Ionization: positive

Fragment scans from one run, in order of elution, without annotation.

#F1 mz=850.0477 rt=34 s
182.9436	5
185.9554	6
212.9127	9
227.9305	7
230.1553	7
245.9341	9
249.9064	7
254.1606	6
267.9949	6
319.9283	8
337.9420	5
337.9815	7
348.9654	10
523.9584	13
563.9687	21
624.9961	6
662.9416	6
676.0189	9
808.0021	100
808.4630	6
809.0068	39
810.0128	11

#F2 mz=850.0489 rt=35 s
154.9986	5
182.9706	6
212.9106	5
227.9241	9
243.9445	7
245.9375	21
246.9160	15
248.9130	6
254.9715	6
319.9383	12
431.9468	5
451.9573	10
453.2614	5
472.9701	5
549.0382	6
563.9708	11
564.1689	6
675.9742	10
676.2025	5
693.9988	5
808.0026	100
808.9958	7

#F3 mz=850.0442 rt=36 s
161.0488	5
197.0246	3
210.9228	3
212.9820	4
227.9241	11
232.9215	5
236.9614	4
241.9517	4
245.9392	26
246.9150	7
279.9564	4
337.9518	4
340.9261	5
359.9490	7
543.9512	7
661.9958	5
675.9816	13
751.0904	4
807.9980	100
808.0718	4
808.9961	9
809.9097	3

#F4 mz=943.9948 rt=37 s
245.9348	7
247.9390	5
283.9841	6
350.1818	7
405.1706	7
457.0938	7
513.9678	7
547.9109	4
594.9582	5
677.9831	5
695.0621	3
700.8164	7
721.6694	4
775.3205	5
801.8524	5
820.5232	6
922.0037	7
941.7745	4
943.9885	100

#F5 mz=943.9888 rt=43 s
196.9021	7
245.9319	10
385.1693	9
387.0802	8
390.9624	7
421.0263	9
436.0185	11
451.9612	5
454.1787	15
607.9296	7
615.9680	7
617.8449	8
678.0870	9
680.7120	6
689.8801	7
709.8104	8
724.5290	13
740.7116	8
748.5953	6
864.8125	5
939.3872	5
944.0002	100

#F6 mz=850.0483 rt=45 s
168.9911	6
212.9122	6
243.9381	8
245.9294	10
246.9194	9
247.9416	6
299.9274	12
319.9316	8
359.0531	5
429.9468	6
432.9565	5
471.9586	6
543.9669	11
563.9634	10
564.0233	5
583.9777	5
655.9672	5
675.9745	13
695.9522	5
808.0005	100
809.0107	19
850.0578	5

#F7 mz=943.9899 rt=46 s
144.0598	12
247.9302	10
331.0308	14
366.9185	8
380.9001	7
412.0403	11
423.8484	10
430.2909	9
469.1370	13
483.1469	13
498.9861	10
507.9798	8
532.0836	11
532.8774	13
653.0406	9
668.6444	10
672.3581	8
722.8013	8
728.4763	7
773.3220	8
904.1278	7
943.9947	100

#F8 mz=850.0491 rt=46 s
149.9464	5
151.0134	5
183.9563	6
212.9148	10
228.9269	6
245.9325	20
247.9334	8
249.8935	6
250.9131	7
266.9334	5
308.9629	5
319.9276	5
359.9539	7
543.9533	6
563.9797	8
607.9663	6
673.9172	6
675.9807	12
777.5179	5
807.9974	100
808.9958	27
809.9960	7

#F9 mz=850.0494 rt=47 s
167.9464	5
210.9228	5
227.9203	4
232.9204	4
236.9516	4
244.9288	7
245.9347	16
246.9208	7
247.9304	7
248.9152	6
254.9694	5
319.9326	4
357.9580	4
431.9327	6
449.9562	5
501.0202	4
675.9876	17
696.0043	5
807.9984	100
808.9560	7
809.0012	13
850.0603	9

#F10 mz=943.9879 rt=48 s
203.0534	8
214.1120	6
229.9154	6
247.9352	9
349.3875	9
400.0735	11
429.9377	6
434.9431	7
476.9853	5
486.9319	6
489.9503	6
549.0739	8
556.8480	6
564.7059	8
634.0355	5
692.8100	6
721.9182	10
746.7536	5
783.9970	6
805.5089	9
821.7589	6
943.9923	100

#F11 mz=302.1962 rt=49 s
75.0640	3
81.0750	4
84.0831	4
102.0902	43
103.9848	3
118.9857	3
123.0759	6
123.1192	3
125.0569	3
133.0614	5
147.0627	6
184.1667	7
194.1201	4
219.0970	4
266.0721	3
283.0985	2
302.1991	100

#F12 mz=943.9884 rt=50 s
165.9394	9
226.0930	14
229.1416	8
247.9314	15
273.0201	9
355.2016	9
369.1523	9
408.8758	9
544.9415	8
553.9664	10
572.9554	7
583.0139	7
599.9464	7
607.0948	10
646.9941	12
663.1313	6
672.6052	10
724.0761	7
782.8890	8
901.9974	8
926.4619	7
943.9869	100

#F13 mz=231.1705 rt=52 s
86.0967	7
154.9647	9
161.0104	5
163.0278	6
170.0412	9
185.1482	7
185.1675	9
189.0415	6
190.0305	7
203.0431	6
207.1438	6
212.0780	7
213.1610	7
231.1682	100

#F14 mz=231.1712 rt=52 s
84.0798	5
86.0962	10
132.1024	6
137.0260	8
143.0597	6
164.0395	7
164.0752	6
171.0289	7
182.0835	5
185.1486	7
185.1713	12
186.1629	4
187.1427	6
205.9037	5
207.0021	7
212.0419	5
212.9516	6
213.1555	6
216.1499	6
219.1202	10
229.0688	8
231.1682	100

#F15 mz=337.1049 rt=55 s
121.1015	6
167.0181	9
191.0531	6
195.0639	7
196.0510	4
235.9995	8
263.9488	7
273.1192	7
275.2054	7
310.1860	7
310.9279	7
330.0490	8
335.1276	7
335.1841	6
337.1076	100

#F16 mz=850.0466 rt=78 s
182.9655	5
241.9498	4
245.9348	5
246.9197	11
259.9294	3
288.0078	3
337.9462	4
451.9572	6
471.9678	4
563.9698	5
675.9696	5
693.9657	5
807.9994	100
809.0078	14

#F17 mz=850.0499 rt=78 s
227.9231	5
228.9176	5
236.9601	4
241.9624	4
245.9392	7
247.9237	4
248.9081	4
297.9296	5
317.9341	5
359.9343	4
431.9463	4
451.9513	4
522.4139	4
563.9537	6
583.9769	5
655.9617	4
675.9807	12
695.9827	4
807.9995	100
809.0081	21
809.9995	5
850.0585	11

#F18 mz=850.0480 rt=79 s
149.9739	4
182.9778	4
200.9577	4
212.9216	8
245.9363	5
246.9136	5
248.9128	15
288.9452	4
359.9476	6
431.9439	6
451.3409	4
523.9479	4
543.9647	6
563.9653	8
583.9620	5
635.9400	4
655.9696	6
675.9897	8
790.0023	4
808.0048	100
809.0026	22
850.0491	16

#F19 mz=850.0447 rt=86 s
183.9560	3
188.8971	3
207.9178	3
212.9128	3
229.9115	4
237.9518	3
243.9395	5
244.9068	3
245.9275	6
246.9238	8
248.9207	6
288.8631	3
309.9764	3
543.9624	7
675.9773	6
676.9622	4
729.6403	4
808.0015	100
809.0040	15
810.0113	7
850.0521	14

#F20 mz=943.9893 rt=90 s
189.0477	4
247.9275	8
289.9332	6
320.8581	7
341.9001	6
366.0272	11
372.0457	11
382.0891	10
494.8609	7
499.5142	14
514.7241	6
522.6598	7
570.6755	5
712.9192	7
737.6719	7
777.7268	4
832.8760	9
902.0051	5
943.9996	100

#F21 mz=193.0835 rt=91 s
164.9484	7
168.9385	6
178.0267	6
181.0751	8
188.9753	6
193.0853	100

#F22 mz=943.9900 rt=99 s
301.0701	5
330.8864	5
395.4884	10
403.8695	5
420.8377	4
430.4725	11
448.7316	3
525.9526	4
537.8851	4
541.8417	5
545.9518	2
545.9902	3
602.7503	3
620.8527	3
685.1902	5
705.8249	6
761.0063	6
863.8587	5
902.0057	3
927.4666	3
940.9542	9
943.9949	100

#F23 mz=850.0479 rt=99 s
173.9850	3
185.9433	4
227.9262	3
232.9277	3
243.9468	3
244.9275	4
245.9342	10
290.9591	3
340.9228	3
563.9811	6
635.9492	3
655.9793	5
675.9875	8
693.9935	4
756.1226	3
808.0029	100
808.0810	6
809.0122	20
850.0372	14

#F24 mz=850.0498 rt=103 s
207.9094	6
221.9448	8
225.9269	6
227.9147	9
227.9296	8
243.9391	16
245.9351	31
247.9263	6
266.9294	8
301.9583	6
339.9389	8
348.0149	6
563.9639	16
600.9680	6
618.6438	6
627.9861	7
675.9849	15
676.7794	6
693.9888	9
808.0005	100
808.9974	8
809.0439	7

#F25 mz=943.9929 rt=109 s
249.1088	8
320.7902	6
384.8031	8
386.0579	10
406.8900	16
407.1282	11
409.4039	7
511.9375	10
546.8130	7
571.7886	15
579.8387	11
645.8591	7
714.0449	11
765.6213	10
769.9761	12
783.6506	6
812.5595	7
881.9906	9
901.9911	7
919.9290	7
941.0087	6
943.9969	100

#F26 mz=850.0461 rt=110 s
245.9368	12
246.9180	4
319.9353	6
451.9630	6
543.9694	4
655.9560	4
675.9865	15
695.9852	5
808.0009	100
808.9990	13
850.0535	4

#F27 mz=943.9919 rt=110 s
199.0574	6
216.9539	6
272.9123	9
272.9357	9
304.9221	11
458.8066	13
478.3123	10
565.9770	6
624.8184	6
686.9154	9
710.6127	9
749.7279	8
871.2918	8
872.5912	5
943.9933	100

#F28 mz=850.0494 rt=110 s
185.9521	5
243.9475	4
245.9393	13
246.9260	8
247.9325	4
319.9416	4
337.9456	3
359.9436	4
451.9452	4
523.9702	4
543.9442	4
548.8247	3
564.9885	4
645.0200	3
675.9617	8
808.0016	100
808.9955	16
850.0594	12

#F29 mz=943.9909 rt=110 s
256.9648	6
294.9612	14
322.9298	9
359.7842	5
420.4264	7
430.9661	4
433.9868	12
442.7578	4
507.4912	6
535.7769	5
562.7549	7
575.7968	6
596.9776	6
654.8045	5
726.8644	4
902.0170	4
931.9288	6
943.9927	100

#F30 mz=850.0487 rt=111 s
212.9148	5
213.9668	7
227.9333	4
229.9373	4
241.9943	4
245.9415	8
266.9314	5
331.0045	4
391.9265	4
451.9505	5
543.9672	7
563.9518	4
583.9539	5
655.9853	4
673.0794	4
675.9810	14
693.9933	5
695.9728	4
807.9969	100
809.0085	29
824.7188	4
850.0496	9

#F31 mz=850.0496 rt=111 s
115.0186	4
225.9452	3
227.9202	3
243.9494	5
244.9233	4
245.9112	3
245.9399	19
246.9280	4
257.9384	3
299.9254	8
339.9029	3
451.9370	3
563.9766	5
655.9825	4
675.9857	12
685.0033	4
693.9932	7
808.0002	100
808.2918	4
808.9000	4
809.0107	21
850.0455	6

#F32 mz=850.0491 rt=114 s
154.9997	4
155.9854	4
175.9869	6
203.9308	3
227.9331	4
243.9401	10
245.9404	11
246.9241	5
248.9152	4
299.9268	5
344.9198	4
359.9500	3
390.9802	4
451.9525	3
475.4702	3
564.9667	3
635.9661	4
655.9823	6
675.9785	13
694.0077	3
808.0020	100
809.0018	21

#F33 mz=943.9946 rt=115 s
313.0950	7
320.9114	7
332.0036	5
456.9243	4
524.8745	6
545.7825	10
558.7993	5
560.6996	6
574.7854	4
597.9173	9
646.8478	4
654.2924	12
681.7386	7
790.5695	8
857.9362	5
922.0059	8
925.6402	8
942.2318	6
943.9877	100

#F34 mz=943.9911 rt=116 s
304.8896	6
345.9945	11
386.9255	6
398.7686	5
444.8724	4
486.1012	6
567.9621	6
593.1107	4
604.5528	6
607.6539	4
679.8328	5
698.0671	4
704.8647	4
708.7922	8
718.0472	4
720.8572	11
761.7093	6
804.7689	6
856.6997	4
877.9456	6
940.9656	5
943.9952	100

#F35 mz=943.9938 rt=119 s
157.0445	9
175.0311	6
265.9435	12
337.0243	9
343.0602	13
377.0696	11
402.8579	9
434.9432	6
471.9267	7
498.5036	12
533.7852	11
545.9589	7
569.8035	6
583.5342	8
642.6906	7
657.9674	11
707.8235	8
747.7202	7
844.6602	8
923.0134	8
940.9760	20
943.9918	100

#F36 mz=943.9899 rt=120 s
212.9376	5
241.1319	6
307.2291	12
342.8663	5
361.7602	6
420.8835	9
451.5386	8
457.5026	6
483.1460	7
590.7518	5
784.9304	5
789.7906	7
805.3984	6
905.9672	3
940.9847	7
943.9958	100

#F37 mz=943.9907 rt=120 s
168.8751	6
290.8796	6
303.8971	7
305.2343	8
324.9748	13
328.3736	6
386.1572	5
410.8439	7
462.7944	9
476.0629	7
548.7664	6
767.9761	6
768.7744	5
838.6016	6
943.9890	100

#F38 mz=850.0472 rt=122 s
175.9866	10
205.9754	7
229.9045	8
232.9401	7
236.9543	10
243.9353	12
244.9224	7
245.9304	7
246.9217	19
254.9707	11
259.9397	6
299.9352	13
317.9332	5
319.9319	12
543.9567	8
656.0090	6
676.0099	16
694.0148	11
776.7404	6
808.0034	100
809.0215	16
850.0398	16

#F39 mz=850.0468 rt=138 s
155.9837	5
166.9639	5
212.9124	6
228.9221	7
232.9275	13
233.9859	5
245.9375	26
246.9259	10
271.9166	5
291.9322	5
299.9341	5
304.9269	10
391.9420	6
521.1204	5
543.9575	7
563.9640	14
620.4747	5
646.2031	5
675.9761	16
693.9744	11
807.9969	100
809.0117	34

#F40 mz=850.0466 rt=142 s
164.9258	5
175.9871	13
185.9486	10
244.9312	7
245.9307	6
246.9228	6
254.9618	5
255.9220	12
266.9229	8
299.9251	5
329.9944	6
353.0695	7
365.0776	5
446.0717	6
543.9524	7
553.2154	6
563.9691	8
676.0064	9
678.0728	6
696.0016	7
808.0007	100
809.0156	18

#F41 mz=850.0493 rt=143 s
123.0372	5
149.9476	6
180.9732	8
183.9598	4
198.9662	4
202.9734	4
221.9367	4
236.9660	7
245.9376	18
247.9305	9
248.9185	8
319.9117	5
359.9390	6
432.9812	4
451.9449	9
543.9467	9
566.9636	5
675.9769	17
678.8456	4
807.9987	100
809.0089	15
809.9905	6

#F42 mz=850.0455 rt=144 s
162.9667	4
164.9600	7
187.9315	4
222.1223	5
244.9272	4
246.9215	8
247.9317	6
248.9171	10
299.9330	8
317.9171	4
452.9564	8
563.9542	5
583.9753	7
655.9761	10
656.9966	5
675.9882	11
693.9785	6
696.0029	7
696.0683	5
808.0002	100
809.0032	14
850.0460	15

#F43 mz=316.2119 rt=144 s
84.0803	27
102.0913	100
103.0945	13
123.1181	10
128.0920	13
149.0585	21
164.0718	18
173.1342	11
180.0644	10
185.0698	11
194.1166	19
195.0892	9
197.1530	14
204.1245	12
219.9868	11
225.0190	9
266.0929	12
268.1012	12
293.0305	10
296.1563	14
297.1490	9
299.1486	9

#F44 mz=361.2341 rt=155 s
86.0946	10
124.0243	5
132.0665	6
149.0687	17
150.0556	5
160.0989	5
201.1242	4
212.0379	21
213.0251	4
228.1418	8
240.1618	22
241.1586	7
245.0882	5
247.1254	6
285.1124	5
303.7897	5
313.0853	5
319.0551	5
327.1200	19
329.1372	5
359.1723	6
361.2338	100

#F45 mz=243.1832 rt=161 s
81.0725	20
102.0930	76
103.0768	9
103.0938	25
123.1153	29
124.1223	9
128.0937	9
128.1112	10
134.0140	8
142.1128	8
143.1270	8
169.0151	10
172.0917	8
176.9775	7
179.0984	12
189.0534	16
201.0642	12
204.0160	13
225.1895	9
226.0931	7
243.1858	100

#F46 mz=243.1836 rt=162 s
84.0787	3
101.0209	3
102.0654	3
102.0913	51
103.0920	3
113.0932	2
119.9558	3
121.1003	2
123.1152	18
124.1200	5
128.1069	3
159.9705	3
165.9927	2
176.1080	2
182.9853	4
184.1733	3
197.0212	3
201.0202	3
204.0330	5
219.9949	2
236.8759	3
243.1820	100

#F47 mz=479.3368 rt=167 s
84.0819	8
122.0853	8
131.0868	12
137.0569	12
147.0790	8
149.0282	7
149.0952	10
157.0664	10
157.1045	9
157.1392	9
161.0947	9
189.1523	11
191.1013	8
198.0611	8
199.1423	8
226.1316	10
249.1598	8
257.9635	9
285.1828	9
286.1978	16
459.1860	8
479.3380	100

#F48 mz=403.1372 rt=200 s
111.9689	34
113.9639	84
131.9723	65
172.9414	14
195.1226	19
209.9339	14
211.9316	88
213.9369	19
227.9456	24
229.9420	73
230.9473	15
231.9361	15
257.1210	17
259.1411	42
260.1412	15
277.1444	45
300.1632	100
341.1308	20
375.1112	55
380.1133	19
398.1320	18
400.1298	13

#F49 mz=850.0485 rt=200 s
182.9686	5
183.9574	4
190.9514	4
227.9254	4
243.9449	5
245.9372	15
246.9190	6
247.9360	3
248.9173	5
256.9681	3
299.9242	3
319.9344	3
357.9586	3
523.9658	3
543.9598	3
563.9681	5
583.9631	5
675.9881	10
807.6763	4
807.9974	100
809.0134	12
850.0457	6

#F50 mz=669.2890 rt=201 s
113.9635	100
131.9737	45
133.9548	12
209.9373	14
211.9320	77
229.9431	60
237.0941	19
241.1214	25
257.1237	24
259.1386	44
277.1425	50
278.1495	12
339.0946	18
375.1176	14
376.1164	12
380.1189	40
381.1240	32
398.1336	42
398.2917	14
399.1312	28
403.1383	23
421.1350	14

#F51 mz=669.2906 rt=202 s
90.9467	12
113.9632	93
131.9744	53
145.0093	13
193.9194	35
209.9378	17
211.9319	100
227.9423	13
229.9427	66
232.9757	13
257.1198	17
259.1367	39
277.1483	40
300.1595	21
375.1164	26
377.1110	12
380.1220	63
381.1211	23
383.1551	10
398.1347	92
400.1382	18
403.1387	39

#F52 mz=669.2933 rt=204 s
102.9454	9
113.9620	72
131.9745	62
193.9227	32
211.9304	100
227.9463	12
229.9415	54
257.1181	17
259.1315	36
277.1409	11
278.1468	9
298.1664	9
327.9135	12
359.1465	10
375.1203	20
379.1475	9
380.1151	54
381.1133	17
398.1264	55
399.1434	24
400.1251	13
403.1411	18

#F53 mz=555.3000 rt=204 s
109.0612	10
120.9556	100
123.0809	8
138.9704	13
168.1106	12
225.1556	7
239.0853	9
242.0833	8
247.1147	5
260.0540	11
285.1217	10
287.2923	9
289.1434	33
310.1911	10
319.1614	9
320.2188	7
357.2786	9
387.1318	6
500.8824	6
518.1091	11
533.2572	13
555.2919	23

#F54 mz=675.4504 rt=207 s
119.0831	3
131.0860	3
145.1009	11
147.1158	3
159.1149	3
186.1408	4
187.1446	3
199.1491	7
213.1637	10
227.1808	5
239.1803	5
245.1556	4
254.2036	5
255.2117	3
261.1818	4
273.1797	3
337.2520	6
355.2639	100
356.2668	26
371.2530	4
373.2746	50
374.2817	10

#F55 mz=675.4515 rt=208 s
145.1015	4
159.1174	3
199.1498	4
213.1643	4
337.2536	4
355.2636	100
356.2672	27
357.2701	4
373.2740	79
374.2782	20
375.2791	3
391.2826	4

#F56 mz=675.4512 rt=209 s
213.1654	4
239.1793	3
245.1531	3
337.2522	3
355.2644	100
356.2678	24
373.2745	75
374.2775	18
391.2856	3

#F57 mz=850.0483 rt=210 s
245.9366	8
246.9229	8
248.9155	7
266.9237	4
311.1287	3
312.1269	5
317.9426	4
319.9350	7
543.9631	5
563.9641	7
635.9793	3
655.9846	6
675.9841	16
676.9517	3
695.9623	3
807.7097	4
808.0016	100
809.0021	16
810.0026	5

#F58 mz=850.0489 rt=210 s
185.9492	4
227.9254	4
245.9372	10
311.1221	6
319.9286	3
431.9503	5
523.9625	5
563.9775	5
655.9868	3
675.9761	11
808.0030	100
809.0046	17
810.0021	4
850.0447	12

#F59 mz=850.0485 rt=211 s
245.9338	4
246.9185	4
311.1226	6
675.9849	10
807.9986	100
809.0042	24
850.0446	10

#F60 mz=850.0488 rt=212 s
167.9377	4
175.9870	5
182.9634	4
185.9469	4
212.9137	8
227.9257	6
232.9220	5
245.9363	6
248.9268	5
290.9330	4
299.9283	5
319.9320	5
543.9683	4
563.9661	5
583.9854	4
655.9764	4
675.9813	22
676.9864	7
693.9882	6
808.0040	100
809.0090	21
850.0446	8
